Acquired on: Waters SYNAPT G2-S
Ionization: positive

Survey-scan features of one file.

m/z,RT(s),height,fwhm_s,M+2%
230.140,785,7.0e2,3,-
445.258,785,4.5e2,9,-
166.098,785,2.7e2,39,-
125.987,786,3.5e3,4,-
144.992,787,3.7e3,8,-
1040.008,788,2.6e3,8,-
1040.125,789,4.8e3,6,-
1039.290,789,4.4e3,7,-
1170.635,789,4.2e3,6,-
1181.768,789,4.1e3,5,-
935.709,789,3.6e3,5,-
1169.570,789,3.5e3,6,-
1166.637,789,3.4e3,7,-
985.325,789,3.3e3,6,-
935.505,789,3.2e3,5,-
1098.013,789,3.1e3,6,-
933.211,789,2.7e3,10,-
936.460,789,2.6e3,8,-
1097.362,789,2.6e3,7,-
1039.124,789,2.2e3,9,-
1039.968,789,2.1e3,7,-
1169.755,789,1.8e3,8,-
1181.531,789,1.4e3,9,-
1169.508,790,4.8e3,7,-
1181.707,790,4.4e3,7,-
1166.013,790,4.1e3,8,-
1166.452,790,3.8e3,8,-
936.510,790,3.6e3,6,-
1181.579,790,3.5e3,7,-
141.959,794,5.2e3,12,-
246.862,794,5.0e3,5,-
116.975,794,4.5e3,13,-
230.890,794,4.1e3,12,-
318.792,794,1.1e3,5,-
112.980,794,1.0e3,7,-
1170.025,794,9.9e2,5,-
160.965,795,3.5e3,8,-
111.969,795,8.5e2,4,-
290.922,795,8.1e2,5,-
174.992,795,7.1e2,7,-
125.987,797,9.0e2,9,-
137.964,797,3.7e2,6,-
142.962,797,3.7e2,8,-
228.895,797,3.2e2,5,-
231.890,798,3.3e2,6,-
114.980,799,2.9e2,9,-
277.868,799,2.7e2,12,-
347.818,800,4.4e2,13,-
157.965,800,3.9e2,7,-
277.891,801,6.2e2,14,-
217.859,801,4.1e2,13,-
201.886,802,2.7e2,9,-
137.988,803,1.3e3,26,-
247.894,803,3.4e2,14,-
159.957,804,1.3e3,28,-
201.888,804,4.1e2,10,-
102.013,804,2.8e2,16,-
116.951,805,4.1e2,24,-
117.935,806,3.1e2,14,-
262.858,806,2.8e2,19,-
158.962,808,3.9e2,10,-
130.967,808,3.5e2,25,-
115.967,809,4.4e2,15,-
322.891,809,3.8e2,14,-
114.970,810,3.5e2,18,-
126.972,810,3.5e2,21,-
112.956,811,5.0e2,18,-
173.984,811,3.8e2,25,-
209.939,812,4.7e2,12,-
276.884,813,4.0e2,15,-
413.263,813,3.0e2,9,-
130.978,816,4.6e2,12,-
103.009,816,3.2e2,7,-
322.887,816,2.9e2,6,-
190.934,816,2.7e2,20,-
195.912,818,4.6e2,27,-
237.934,819,3.1e2,8,-
136.922,821,3.4e2,13,-
261.920,822,3.1e2,6,-
114.959,829,2.8e2,13,-
230.891,831,2.9e2,12,-
127.040,831,2.7e2,34,-
196.954,833,3.4e2,26,-
209.941,837,3.3e2,7,-
136.922,840,3.9e2,14,-
280.097,845,2.9e2,14,-
230.888,846,3.2e2,8,-
187.126,847,2.8e2,8,-
171.149,861,4.0e2,13,-
114.959,863,2.7e2,11,-
173.984,867,2.9e2,17,-
209.939,873,2.9e2,37,-
